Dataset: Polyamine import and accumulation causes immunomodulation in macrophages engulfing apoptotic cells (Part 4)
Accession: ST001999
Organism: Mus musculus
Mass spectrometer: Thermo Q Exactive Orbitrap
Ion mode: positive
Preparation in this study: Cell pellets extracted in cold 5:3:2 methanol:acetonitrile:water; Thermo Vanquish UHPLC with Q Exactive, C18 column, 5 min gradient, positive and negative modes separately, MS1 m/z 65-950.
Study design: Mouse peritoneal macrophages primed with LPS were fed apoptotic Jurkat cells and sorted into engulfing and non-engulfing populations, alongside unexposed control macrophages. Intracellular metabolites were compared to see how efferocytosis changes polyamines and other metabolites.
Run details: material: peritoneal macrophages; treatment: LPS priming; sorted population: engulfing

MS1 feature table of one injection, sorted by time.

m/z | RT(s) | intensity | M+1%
124.082 | 151 | 4.3e4 | -
159.066 | 151 | 2.9e4 | -
163.098 | 151 | 9.9e5 | -
644.493 | 151 | 9.2e4 | 35
175.098 | 151 | 8.5e4 | -
147.066 | 151 | 6.1e4 | -
85.043 | 151 | 4.5e4 | -
132.056 | 151 | 4.2e4 | -
86.037 | 151 | 4.1e4 | -
206.103 | 151 | 3.8e4 | -
151.061 | 151 | 3.7e4 | -
173.082 | 151 | 3.1e4 | -
482.323 | 151 | 2.5e4 | -
72.069 | 151 | 1.3e6 | -
68.050 | 151 | 4.4e5 | -
600.467 | 151 | 1.2e5 | 42
502.291 | 152 | 1.0e5 | 28
259.205 | 152 | 4.3e4 | -
280.263 | 152 | 1.0e6 | 18
512.414 | 152 | 2.0e5 | 30
556.441 | 152 | 1.8e5 | 35
263.236 | 152 | 4.6e4 | -
110.522 | 152 | 2.9e4 | -
537.164 | 152 | 2.9e4 | 50
213.982 | 152 | 2.3e4 | -
424.362 | 153 | 1.6e5 | 25
468.388 | 153 | 1.5e5 | 30
536.164 | 153 | 5.4e4 | -
452.393 | 153 | 2.9e4 | -
496.419 | 153 | 2.2e4 | -
112.018 | 153 | 2.2e4 | -
170.096 | 154 | 9.0e5 | -
242.247 | 154 | 9.3e4 | 18
100.076 | 154 | 8.4e4 | -
380.336 | 154 | 8.4e4 | 16
530.286 | 154 | 4.1e4 | 30
336.325 | 154 | 3.9e4 | -
336.310 | 154 | 4.3e4 | -
319.283 | 155 | 2.2e4 | -
364.341 | 155 | 2.1e4 | -
352.320 | 156 | 8.1e4 | 23
110.020 | 156 | 2.3e5 | -
100.067 | 156 | 7.6e4 | -
397.377 | 156 | 2.2e4 | -
814.685 | 156 | 2.1e4 | -
139.074 | 157 | 1.7e5 | -
72.069 | 157 | 1.5e6 | -
71.061 | 158 | 1.2e6 | -
268.263 | 158 | 2.7e5 | 19
74.097 | 159 | 1.1e6 | -
170.096 | 159 | 9.8e5 | -
117.066 | 159 | 5.9e5 | -
105.043 | 159 | 1.6e5 | -
140.077 | 159 | 4.7e4 | -
86.037 | 159 | 3.2e4 | -
132.055 | 159 | 3.1e4 | -
582.206 | 160 | 4.0e4 | 48
554.175 | 160 | 2.6e5 | 44
269.099 | 160 | 9.7e4 | 20
371.100 | 160 | 7.3e4 | 31
537.148 | 160 | 2.1e4 | -
223.062 | 160 | 2.1e4 | -
71.061 | 161 | 1.2e6 | -
117.066 | 161 | 5.2e5 | -
72.045 | 161 | 4.6e5 | -
124.083 | 161 | 5.4e4 | -
82.053 | 162 | 9.6e4 | -
81.043 | 162 | 4.4e4 | -
71.061 | 162 | 8.4e5 | -
450.378 | 162 | 3.1e5 | 25
478.409 | 162 | 3.6e4 | 31
132.531 | 162 | 2.1e4 | -
433.351 | 162 | 3.8e4 | -
132.055 | 164 | 2.3e4 | -
125.082 | 165 | 3.2e5 | 7
110.020 | 165 | 2.3e5 | -
124.083 | 165 | 4.3e4 | -
74.097 | 165 | 8.7e5 | -
223.988 | 165 | 1.3e5 | -
758.567 | 165 | 3.6e4 | -
786.599 | 165 | 3.1e4 | 51
117.066 | 166 | 5.2e5 | -
256.263 | 167 | 2.5e5 | 17
111.021 | 167 | 4.1e4 | -
101.071 | 168 | 1.4e6 | -
117.066 | 168 | 5.2e5 | -
140.076 | 168 | 5.0e4 | -
71.061 | 168 | 1.1e6 | -
100.059 | 168 | 5.4e4 | -
563.550 | 169 | 1.2e5 | 37
265.252 | 169 | 8.7e4 | 23
336.325 | 169 | 4.2e4 | -
70.569 | 169 | 3.7e4 | -
247.241 | 169 | 2.3e4 | -
136.062 | 169 | 3.9e4 | -
140.089 | 169 | 2.3e4 | -
132.055 | 170 | 2.3e4 | -
144.982 | 170 | 5.0e5 | 4
275.277 | 170 | 4.2e4 | -
110.522 | 170 | 3.0e4 | -
